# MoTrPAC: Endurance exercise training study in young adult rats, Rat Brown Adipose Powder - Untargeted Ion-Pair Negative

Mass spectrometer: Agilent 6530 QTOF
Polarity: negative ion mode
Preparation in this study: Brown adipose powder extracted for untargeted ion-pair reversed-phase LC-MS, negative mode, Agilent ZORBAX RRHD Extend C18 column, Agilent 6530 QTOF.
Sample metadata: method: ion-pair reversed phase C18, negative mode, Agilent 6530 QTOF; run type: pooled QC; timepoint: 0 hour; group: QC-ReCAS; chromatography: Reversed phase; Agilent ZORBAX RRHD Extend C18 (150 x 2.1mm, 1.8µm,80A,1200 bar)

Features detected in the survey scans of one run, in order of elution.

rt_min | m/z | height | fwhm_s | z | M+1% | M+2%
2.01 | 482.983 | 5.4e3 | 20 | - | - | -
2.01 | 574.952 | 5.3e3 | 21 | - | - | -
2.01 | 321.019 | 3.2e3 | 12 | - | - | -
2.01 | 532.924 | 3.1e3 | 18 | - | - | -
2.01 | 315.002 | 3.1e3 | 7 | - | - | -
2.01 | 494.939 | 3.0e3 | 23 | - | - | -
2.01 | 658.945 | 3.0e3 | 19 | - | - | -
2.01 | 334.976 | 2.7e3 | 14 | - | - | -
2.01 | 368.922 | 2.5e3 | 22 | - | - | -
2.01 | 512.933 | 2.4e3 | 18 | 1 | 50 | -
2.01 | 557.970 | 2.4e3 | 14 | - | - | -
2.01 | 662.987 | 2.4e3 | 25 | - | - | -
2.01 | 703.004 | 2.4e3 | 17 | - | - | -
2.01 | 252.969 | 2.4e3 | 15 | - | - | -
2.01 | 634.954 | 2.2e3 | 21 | - | - | -
2.01 | 587.002 | 2.2e3 | 17 | - | - | -
2.01 | 802.973 | 2.0e3 | 17 | - | - | -
2.01 | 142.020 | 2.0e3 | 22 | - | - | -
2.01 | 438.965 | 1.9e3 | 15 | - | - | -
2.01 | 460.911 | 1.9e3 | 18 | - | - | -
2.01 | 814.937 | 1.9e3 | 19 | - | - | -
2.03 | 146.966 | 7.8e3 | 26 | - | - | -
2.03 | 416.977 | 6.0e3 | 17 | - | - | -
2.03 | 562.987 | 4.9e3 | 22 | - | - | -
2.03 | 414.975 | 4.2e3 | 11 | - | - | -
2.03 | 616.927 | 3.1e3 | 18 | - | - | -
2.03 | 378.905 | 2.7e3 | 18 | - | - | -
2.03 | 572.960 | 2.7e3 | 13 | 1 | 49 | -
2.03 | 496.967 | 2.7e3 | 13 | - | - | -
2.03 | 534.924 | 2.6e3 | 24 | - | - | -
2.03 | 220.008 | 2.4e3 | 11 | - | - | -
2.03 | 680.964 | 2.3e3 | 12 | - | - | -
2.03 | 456.931 | 2.1e3 | 17 | - | - | -
2.03 | 722.970 | 2.0e3 | 21 | - | - | -
2.03 | 458.002 | 1.9e3 | 13 | - | - | -
2.03 | 381.974 | 1.9e3 | 21 | - | - | -
2.03 | 590.942 | 1.9e3 | 11 | - | - | -
2.03 | 270.942 | 1.9e3 | 27 | - | - | -
2.03 | 472.868 | 1.9e3 | 17 | - | - | -
2.03 | 550.953 | 1.8e3 | 19 | - | - | -
2.03 | 628.877 | 1.8e3 | 8 | - | - | -
2.03 | 642.982 | 1.8e3 | 6 | - | - | -
2.03 | 778.988 | 1.8e3 | 15 | - | - | -
2.05 | 638.974 | 7.0e3 | 18 | 1 | 41 | 58
2.05 | 476.965 | 5.7e3 | 19 | - | - | -
2.05 | 580.983 | 4.3e3 | 17 | - | - | -
2.05 | 434.951 | 4.0e3 | 22 | - | - | -
2.05 | 394.962 | 3.9e3 | 21 | - | - | -
2.05 | 598.957 | 3.3e3 | 23 | - | - | -
2.05 | 714.959 | 3.2e3 | 19 | 1 | 43 | 57
2.05 | 490.964 | 3.2e3 | 9 | - | - | -
2.05 | 627.018 | 3.0e3 | 19 | - | - | -
2.05 | 614.982 | 2.8e3 | 19 | - | - | -
2.05 | 412.934 | 2.8e3 | 25 | - | - | -
2.05 | 293.021 | 2.7e3 | 10 | - | - | -
2.05 | 550.891 | 2.6e3 | 17 | - | - | -
2.05 | 614.929 | 2.5e3 | 9 | - | - | -
2.05 | 594.936 | 2.4e3 | 20 | - | - | -
2.05 | 554.876 | 2.3e3 | 16 | - | - | -
2.05 | 231.979 | 2.3e3 | 15 | - | - | -
2.05 | 452.917 | 2.2e3 | 11 | - | - | -
2.05 | 472.982 | 2.2e3 | 11 | - | - | -
2.05 | 696.985 | 2.2e3 | 9 | - | - | -
2.05 | 314.872 | 2.1e3 | 17 | - | - | -
2.05 | 618.916 | 2.0e3 | 11 | - | - | -
2.05 | 408.965 | 2.0e3 | 10 | - | - | -
2.05 | 539.959 | 2.0e3 | 12 | - | - | -
2.05 | 740.942 | 1.9e3 | 14 | - | - | -
2.05 | 528.904 | 1.8e3 | 18 | - | - | -
2.06 | 135.032 | 7.2e3 | 13 | - | - | -
2.06 | 397.004 | 6.6e3 | 8 | - | - | -
2.06 | 558.969 | 4.8e3 | 22 | - | - | -
2.06 | 422.998 | 4.7e3 | 19 | - | - | -
2.06 | 334.973 | 4.3e3 | 12 | - | - | -
2.06 | 576.942 | 4.3e3 | 19 | - | - | -
2.06 | 332.976 | 4.2e3 | 9 | - | - | -
2.06 | 250.973 | 4.2e3 | 10 | - | - | -
2.06 | 492.954 | 4.0e3 | 13 | - | - | -
2.06 | 232.870 | 3.7e3 | 23 | - | - | -
2.06 | 720.976 | 3.3e3 | 19 | - | - | -
2.06 | 592.939 | 3.3e3 | 18 | - | - | -
2.06 | 296.900 | 3.2e3 | 19 | - | - | -
2.06 | 219.978 | 2.6e3 | 23 | - | - | -
2.06 | 674.945 | 2.5e3 | 7 | - | - | -
2.06 | 475.970 | 2.5e3 | 25 | - | - | -
2.06 | 696.993 | 2.5e3 | 16 | - | - | -
2.06 | 734.929 | 2.4e3 | 17 | - | - | -
2.06 | 644.985 | 2.3e3 | 15 | - | - | -
2.06 | 508.935 | 2.3e3 | 9 | - | - | -
2.06 | 738.957 | 2.2e3 | 22 | - | - | -
2.06 | 536.913 | 2.1e3 | 8 | - | - | -
2.06 | 696.921 | 2.1e3 | 11 | - | - | -
2.06 | 610.912 | 2.1e3 | 16 | 1 | 63 | 79
2.06 | 232.999 | 2.0e3 | 9 | - | - | -
2.06 | 511.943 | 1.9e3 | 16 | - | - | -
2.06 | 690.917 | 1.9e3 | 17 | - | - | -
2.06 | 440.966 | 1.8e3 | 28 | - | - | -
2.08 | 621.001 | 5.4e3 | 20 | - | - | -
2.08 | 223.020 | 3.7e3 | 22 | - | - | -
2.08 | 632.956 | 3.4e3 | 15 | - | - | -
2.08 | 436.944 | 3.0e3 | 19 | - | - | -
2.08 | 210.922 | 2.3e3 | 21 | - | - | -
2.08 | 796.960 | 2.3e3 | 19 | - | - | -
2.08 | 281.997 | 2.3e3 | 21 | - | - | -
2.08 | 396.876 | 2.2e3 | 16 | - | - | -
2.08 | 738.949 | 2.1e3 | 6 | - | - | -
2.08 | 785.006 | 1.8e3 | 13 | - | - | -
2.08 | 632.889 | 1.8e3 | 19 | - | - | -
2.10 | 650.930 | 2.2e3 | 26 | - | - | -
2.10 | 564.987 | 2.1e3 | 27 | - | - | -
2.10 | 370.925 | 2.0e3 | 8 | - | - | -
2.10 | 238.971 | 1.8e3 | 19 | - | - | -
2.11 | 520.034 | 1.9e3 | 7 | - | - | -
2.13 | 442.041 | 4.8e3 | 7 | - | - | -
2.13 | 460.014 | 3.6e3 | 11 | - | - | -
2.13 | 438.033 | 3.4e3 | 11 | - | - | -
2.13 | 524.043 | 3.1e3 | 12 | - | - | -
2.13 | 436.074 | 2.1e3 | 15 | - | - | -
2.13 | 678.025 | 1.9e3 | 5 | - | - | -
2.13 | 553.971 | 1.9e3 | 12 | - | - | -
2.13 | 412.998 | 1.8e3 | 17 | - | - | -
2.15 | 420.059 | 7.8e3 | 12 | - | - | -
2.15 | 378.011 | 3.3e3 | 13 | - | - | -
2.15 | 502.060 | 3.1e3 | 10 | - | - | -
2.15 | 344.072 | 2.9e3 | 10 | - | - | -
2.15 | 358.025 | 2.5e3 | 10 | - | - | -
2.15 | 366.056 | 2.3e3 | 10 | - | - | -
2.16 | 262.070 | 8.0e3 | 11 | - | - | -
2.16 | 356.029 | 5.2e3 | 11 | - | - | -
2.16 | 296.008 | 2.1e3 | 9 | - | - | -
2.16 | 496.046 | 1.9e3 | 12 | - | - | -
2.18 | 509.105 | 2.3e3 | 8 | - | - | -
2.18 | 265.044 | 1.9e3 | 8 | - | - | -
2.18 | 563.093 | 1.8e3 | 9 | - | - | -
2.20 | 360.131 | 7.0e3 | 9 | - | - | -
2.20 | 491.132 | 6.8e3 | 8 | 1 | 24 | -
2.20 | 415.148 | 5.9e3 | 8 | - | - | -
2.20 | 354.083 | 4.1e3 | 9 | - | - | -
2.20 | 179.056 | 3.9e3 | 9 | - | - | -
2.20 | 530.184 | 3.8e3 | 7 | - | - | -
2.20 | 580.166 | 3.4e3 | 6 | - | - | -
2.20 | 405.106 | 3.2e3 | 8 | - | - | -
2.20 | 568.225 | 3.0e3 | 8 | - | - | -
2.20 | 284.052 | 3.0e3 | 10 | - | - | -
2.20 | 361.140 | 2.8e3 | 9 | - | - | -
2.20 | 513.113 | 2.4e3 | 9 | - | - | -
2.20 | 573.136 | 2.4e3 | 9 | - | - | -
2.20 | 644.209 | 1.8e3 | 5 | - | - | -
2.21 | 283.164 | 7.0e3 | 7 | - | - | -
2.21 | 310.150 | 6.2e3 | 7 | - | - | -
2.21 | 189.097 | 6.2e3 | 8 | - | - | -
2.21 | 289.184 | 5.8e3 | 7 | - | - | -
2.21 | 339.164 | 5.4e3 | 8 | - | - | -
2.21 | 562.205 | 4.3e3 | 6 | - | - | -
2.21 | 486.223 | 4.1e3 | 7 | - | - | -
2.21 | 392.152 | 3.8e3 | 8 | - | - | -
2.21 | 536.207 | 3.7e3 | 6 | - | - | -
2.21 | 497.151 | 3.4e3 | 9 | - | - | -
2.21 | 327.063 | 3.4e3 | 9 | - | - | -
2.21 | 480.203 | 3.3e3 | 7 | - | - | -
2.21 | 202.048 | 2.3e3 | 10 | - | - | -
2.21 | 316.172 | 2.3e3 | 5 | - | - | -
2.21 | 600.249 | 2.3e3 | 4 | - | - | -
2.21 | 512.225 | 2.2e3 | 6 | - | - | -
2.21 | 531.087 | 2.2e3 | 6 | - | - | -
2.21 | 579.154 | 2.1e3 | 7 | - | - | -
2.21 | 449.083 | 2.1e3 | 7 | - | - | -
2.21 | 504.195 | 2.1e3 | 4 | - | - | -
2.21 | 342.173 | 2.1e3 | 4 | - | - | -
2.21 | 308.045 | 2.0e3 | 7 | - | - | -
2.21 | 523.050 | 1.9e3 | 8 | - | - | -
2.21 | 689.281 | 1.9e3 | 4 | - | - | -
2.21 | 548.152 | 1.8e3 | 6 | - | - | -
2.23 | 427.102 | 4.2e3 | 8 | - | - | -
2.23 | 304.103 | 4.0e3 | 10 | - | - | -
2.23 | 612.189 | 3.1e3 | 7 | - | - | -
2.23 | 492.240 | 3.0e3 | 5 | - | - | -
2.23 | 629.152 | 2.2e3 | 7 | 1 | 65 | -
2.23 | 618.216 | 2.1e3 | 4 | - | - | -
2.23 | 519.127 | 2.0e3 | 6 | - | - | -
2.23 | 310.122 | 1.9e3 | 5 | - | - | -
2.23 | 694.197 | 1.8e3 | 5 | - | - | -
2.25 | 325.042 | 3.8e3 | 6 | - | - | -
2.25 | 436.244 | 3.8e3 | 5 | - | - | -
2.25 | 250.952 | 2.9e3 | 9 | - | - | -
2.25 | 473.063 | 2.8e3 | 14 | - | - | -
2.25 | 380.090 | 2.3e3 | 9 | - | - | -
2.25 | 391.021 | 1.9e3 | 8 | - | - | -
2.26 | 236.003 | 3.8e3 | 13 | - | - | -
2.26 | 398.062 | 2.2e3 | 9 | - | - | -
2.26 | 610.076 | 2.2e3 | 7 | - | - | -
2.30 | 540.106 | 3.9e3 | 24 | - | - | -
2.30 | 326.989 | 3.1e3 | 15 | - | - | -
2.30 | 424.136 | 3.1e3 | 6 | - | - | -
2.30 | 621.007 | 2.7e3 | 5 | - | - | -
2.30 | 340.996 | 1.9e3 | 5 | - | - | -
2.30 | 232.976 | 1.8e3 | 8 | - | - | -
2.31 | 638.973 | 4.1e3 | 6 | - | - | -
2.31 | 562.991 | 2.8e3 | 8 | - | - | -
2.31 | 558.076 | 2.6e3 | 15 | - | - | -
2.31 | 640.972 | 2.3e3 | 4 | - | - | -
2.31 | 510.937 | 2.2e3 | 10 | - | - | -
2.31 | 588.022 | 2.2e3 | 12 | - | - | -
2.31 | 296.900 | 1.9e3 | 6 | - | - | -
2.31 | 532.930 | 1.9e3 | 5 | - | - | -
2.31 | 531.982 | 1.9e3 | 5 | - | - | -
2.33 | 534.086 | 6.5e3 | 23 | - | - | -
2.33 | 423.033 | 2.7e3 | 7 | - | - | -
2.33 | 352.010 | 2.6e3 | 22 | - | - | -
2.33 | 410.939 | 2.5e3 | 14 | - | - | -
2.33 | 416.976 | 2.4e3 | 5 | - | - | -
2.33 | 455.995 | 2.2e3 | 21 | - | - | -
2.33 | 453.086 | 2.2e3 | 23 | - | - | -
2.33 | 449.977 | 2.2e3 | 21 | - | - | -
2.33 | 505.034 | 2.1e3 | 4 | - | - | -
2.33 | 714.963 | 1.9e3 | 6 | - | - | -
2.33 | 553.066 | 1.8e3 | 12 | - | - | -
2.35 | 546.040 | 5.6e3 | 23 | - | - | -
2.35 | 458.102 | 5.5e3 | 23 | - | - | -
2.35 | 446.067 | 5.1e3 | 20 | - | - | -
2.35 | 628.044 | 4.6e3 | 24 | - | - | -
2.35 | 476.076 | 3.1e3 | 21 | - | - | -
2.35 | 710.049 | 2.8e3 | 20 | - | - | -
2.35 | 572.100 | 2.6e3 | 11 | - | - | -
2.35 | 506.024 | 2.5e3 | 24 | - | - | -
2.35 | 659.103 | 2.1e3 | 12 | - | - | -
2.35 | 787.141 | 2.1e3 | 7 | - | - | -
2.35 | 488.048 | 2.0e3 | 22 | - | - | -
2.36 | 402.159 | 4.4e3 | 9 | - | - | -
2.36 | 131.916 | 4.1e3 | 15 | - | - | -
2.36 | 394.072 | 3.8e3 | 12 | - | - | -
2.36 | 505.087 | 3.2e3 | 10 | - | - | -
2.36 | 312.070 | 3.1e3 | 19 | - | - | -
2.36 | 303.047 | 3.1e3 | 10 | - | - | -
2.36 | 554.056 | 3.1e3 | 22 | - | - | -
2.36 | 629.153 | 2.8e3 | 10 | - | - | -
2.36 | 382.119 | 2.6e3 | 19 | - | - | -
2.36 | 681.144 | 2.5e3 | 11 | - | - | -
2.36 | 687.163 | 2.5e3 | 12 | - | - | -
2.36 | 564.018 | 2.3e3 | 21 | - | - | -
2.36 | 565.148 | 2.1e3 | 10 | - | - | -
2.36 | 385.047 | 2.1e3 | 8 | - | - | -
2.36 | 576.095 | 1.9e3 | 9 | - | - | -
2.36 | 533.002 | 1.8e3 | 18 | - | - | -
2.36 | 648.015 | 1.8e3 | 22 | - | - | -
2.38 | 218.111 | 7.9e3 | 9 | - | - | -
2.38 | 459.126 | 7.7e3 | 8 | 1 | 31 | 48
2.38 | 529.176 | 7.4e3 | 10 | - | - | -
2.38 | 371.189 | 6.9e3 | 8 | - | - | -
2.38 | 310.151 | 6.5e3 | 8 | - | - | -
2.38 | 453.193 | 4.9e3 | 9 | - | - | -
2.38 | 676.234 | 3.9e3 | 8 | - | - | -
2.38 | 517.138 | 3.7e3 | 11 | - | - | -
2.38 | 246.028 | 3.6e3 | 12 | - | - | -
2.38 | 295.205 | 3.4e3 | 5 | - | - | -
2.38 | 303.944 | 3.3e3 | 10 | - | - | -
2.38 | 208.985 | 3.2e3 | 7 | - | - | -
2.38 | 517.041 | 3.1e3 | 7 | - | - | -
2.38 | 776.209 | 2.9e3 | 7 | - | - | -
2.38 | 345.992 | 2.8e3 | 15 | - | - | -
2.38 | 397.142 | 2.5e3 | 7 | - | - | -
2.38 | 467.049 | 2.5e3 | 21 | - | - | -
2.38 | 670.214 | 2.3e3 | 7 | - | - | -
2.38 | 567.191 | 2.3e3 | 6 | - | - | -
2.38 | 446.170 | 2.2e3 | 6 | - | - | -
2.38 | 441.056 | 2.1e3 | 6 | - | - | -
2.38 | 375.117 | 2.1e3 | 6 | - | - | -
2.38 | 487.089 | 2.0e3 | 7 | - | - | -
2.38 | 658.164 | 2.0e3 | 6 | - | - | -
2.38 | 760.367 | 2.0e3 | 4 | - | - | -
2.38 | 620.121 | 1.9e3 | 8 | - | - | -
2.38 | 620.221 | 1.9e3 | 4 | - | - | -
2.38 | 549.147 | 1.9e3 | 8 | - | - | -
2.40 | 589.319 | 7.4e3 | 6 | 1 | 25 | -
2.40 | 423.083 | 7.4e3 | 8 | - | - | -
2.40 | 541.130 | 7.3e3 | 9 | 1 | 31 | 56
2.40 | 448.193 | 6.5e3 | 6 | - | - | -
2.40 | 100.934 | 6.5e3 | 15 | - | - | -
2.40 | 530.198 | 6.2e3 | 6 | - | - | -
2.40 | 417.065 | 6.1e3 | 8 | - | - | -
2.40 | 524.266 | 5.9e3 | 8 | - | - | -
2.40 | 115.921 | 5.8e3 | 16 | - | - | -
2.40 | 383.143 | 5.7e3 | 7 | 1 | 32 | 45
2.40 | 595.340 | 5.6e3 | 6 | - | - | -
2.40 | 671.323 | 5.3e3 | 5 | - | - | -
2.40 | 454.216 | 5.2e3 | 6 | - | - | -
2.40 | 605.160 | 5.1e3 | 11 | - | - | -
2.40 | 583.300 | 5.1e3 | 5 | - | - | -
2.40 | 576.161 | 4.9e3 | 6 | - | - | -
2.40 | 110.025 | 4.5e3 | 14 | - | - | -
2.40 | 694.206 | 4.4e3 | 8 | - | - | -
2.40 | 617.113 | 4.2e3 | 10 | - | - | -
2.40 | 547.150 | 4.2e3 | 10 | - | - | -
2.40 | 665.304 | 3.9e3 | 6 | - | - | -
2.40 | 429.102 | 3.5e3 | 10 | - | - | -
2.40 | 607.291 | 3.4e3 | 5 | - | - | -
2.40 | 523.060 | 3.4e3 | 8 | - | - | -
2.40 | 683.274 | 3.2e3 | 6 | - | - | -
2.40 | 689.295 | 3.2e3 | 4 | - | - | -
2.40 | 538.216 | 3.1e3 | 6 | - | - | -
2.40 | 677.343 | 3.1e3 | 5 | - | - | -
2.40 | 765.278 | 3.1e3 | 5 | - | - | -
2.40 | 753.325 | 3.1e3 | 6 | - | - | -
2.40 | 747.307 | 3.1e3 | 5 | - | - | -
2.40 | 288.180 | 3.0e3 | 5 | - | - | -
2.40 | 448.282 | 2.9e3 | 4 | - | - | -
2.40 | 594.134 | 2.8e3 | 5 | - | - | -
2.40 | 688.185 | 2.8e3 | 5 | - | - | -
2.40 | 742.396 | 2.8e3 | 4 | - | - | -
2.40 | 700.226 | 2.7e3 | 7 | - | - | -
2.40 | 588.211 | 2.7e3 | 5 | - | - | -
2.40 | 582.180 | 2.6e3 | 5 | - | - | -
2.40 | 542.238 | 2.6e3 | 5 | - | - | -
2.40 | 625.130 | 2.5e3 | 9 | - | - | -
2.40 | 532.198 | 2.5e3 | 5 | - | - | -
2.40 | 456.213 | 2.5e3 | 4 | - | - | -
2.40 | 770.189 | 2.5e3 | 6 | - | - | -
2.40 | 316.171 | 2.4e3 | 8 | - | - | -
2.40 | 758.237 | 2.4e3 | 7 | - | - | -
2.40 | 430.162 | 2.4e3 | 7 | - | - | -
2.40 | 631.221 | 2.3e3 | 8 | - | - | -
2.40 | 555.235 | 2.3e3 | 4 | - | - | -
2.40 | 696.204 | 2.1e3 | 6 | - | - | -
2.40 | 643.171 | 2.1e3 | 7 | - | - | -
2.40 | 688.276 | 2.0e3 | 4 | - | - | -
2.40 | 588.145 | 2.0e3 | 7 | - | - | -
2.40 | 541.019 | 2.0e3 | 6 | - | - | -
2.40 | 748.416 | 1.9e3 | 4 | - | - | -
2.40 | 736.378 | 1.9e3 | 4 | - | - | -
2.40 | 538.124 | 1.9e3 | 5 | - | - | -
2.40 | 723.133 | 1.8e3 | 7 | - | - | -
2.41 | 600.250 | 8.0e3 | 7 | - | - | -
2.41 | 594.230 | 8.0e3 | 7 | - | - | -
2.41 | 215.065 | 7.4e3 | 8 | - | - | -
2.41 | 368.077 | 7.3e3 | 11 | - | - | -
2.41 | 612.201 | 6.9e3 | 7 | - | - | -
2.41 | 623.133 | 5.8e3 | 10 | - | - | -
2.41 | 465.146 | 5.6e3 | 9 | 1 | 32 | 49
2.41 | 536.219 | 5.2e3 | 7 | - | - | -
2.41 | 277.084 | 4.5e3 | 9 | - | - | -
2.41 | 618.222 | 4.5e3 | 7 | - | - | -
2.41 | 478.142 | 4.3e3 | 11 | - | - | -
2.41 | 430.077 | 4.0e3 | 10 | - | - | -
2.41 | 308.046 | 3.6e3 | 11 | - | - | -
2.41 | 606.271 | 3.5e3 | 7 | - | - | -
2.41 | 601.268 | 3.3e3 | 4 | - | - | -
2.41 | 705.135 | 3.2e3 | 12 | - | - | -
2.41 | 682.254 | 3.2e3 | 7 | - | - | -
2.41 | 611.179 | 3.2e3 | 17 | - | - | -
2.41 | 499.067 | 3.1e3 | 22 | - | - | -
2.41 | 570.142 | 3.1e3 | 7 | - | - | -
2.41 | 549.216 | 3.0e3 | 9 | - | - | -
2.41 | 625.203 | 3.0e3 | 8 | - | - | -
2.41 | 561.169 | 2.9e3 | 8 | - | - | -
2.41 | 588.112 | 2.9e3 | 5 | - | - | -
2.41 | 599.144 | 2.8e3 | 12 | - | - | -
2.41 | 614.200 | 2.7e3 | 6 | - | - | -
2.41 | 771.300 | 2.7e3 | 5 | - | - | -
2.41 | 436.088 | 2.5e3 | 10 | - | - | -
2.41 | 200.057 | 2.5e3 | 13 | - | - | -
2.41 | 435.037 | 2.4e3 | 6 | - | - | -
2.41 | 221.086 | 2.2e3 | 6 | - | - | -
2.41 | 641.118 | 2.2e3 | 7 | - | - | -
2.41 | 328.035 | 2.1e3 | 12 | - | - | -
2.41 | 782.229 | 2.0e3 | 7 | - | - | -
2.41 | 456.122 | 2.0e3 | 6 | - | - | -
2.41 | 649.192 | 1.8e3 | 6 | - | - | -
2.43 | 270.005 | 5.1e3 | 10 | - | - | -
2.43 | 379.120 | 4.0e3 | 7 | - | - | -
2.43 | 472.053 | 3.8e3 | 25 | - | - | -
2.43 | 699.117 | 3.1e3 | 9 | - | - | -
2.43 | 539.016 | 3.1e3 | 6 | - | - | -
2.43 | 300.116 | 2.6e3 | 19 | - | - | -
2.43 | 371.083 | 2.4e3 | 21 | - | - | -
2.43 | 619.116 | 2.3e3 | 6 | - | - | -
2.43 | 360.007 | 2.2e3 | 15 | - | - | -
2.43 | 457.126 | 2.2e3 | 8 | - | - | -
2.43 | 412.068 | 2.0e3 | 19 | - | - | -
2.43 | 271.006 | 2.0e3 | 6 | - | - | -
2.43 | 462.137 | 1.9e3 | 6 | - | - | -
2.43 | 293.092 | 1.8e3 | 6 | - | - | -
2.43 | 536.059 | 1.8e3 | 8 | - | - | -
2.45 | 470.056 | 7.9e3 | 22 | - | - | -
2.45 | 114.935 | 6.8e3 | 16 | - | - | -
2.45 | 464.037 | 4.1e3 | 19 | - | - | -
2.45 | 528.069 | 4.0e3 | 19 | 1 | 36 | -
2.45 | 512.081 | 3.1e3 | 13 | - | - | -
2.45 | 548.040 | 2.7e3 | 17 | - | - | -
2.45 | 630.037 | 2.7e3 | 16 | - | - | -
2.45 | 385.947 | 2.4e3 | 15 | - | - | -
2.45 | 279.040 | 2.3e3 | 12 | - | - | -
2.45 | 466.038 | 2.1e3 | 11 | - | - | -
2.45 | 781.119 | 2.1e3 | 17 | - | - | -
2.45 | 549.049 | 2.0e3 | 23 | - | - | -
2.45 | 560.143 | 1.9e3 | 10 | - | - | -
2.46 | 487.132 | 6.1e3 | 11 | 1 | 30 | -
2.46 | 111.021 | 3.8e3 | 14 | - | - | -
2.46 | 472.126 | 3.0e3 | 13 | - | - | -
2.46 | 634.062 | 3.0e3 | 24 | - | - | -
2.46 | 610.069 | 3.0e3 | 7 | - | - | -
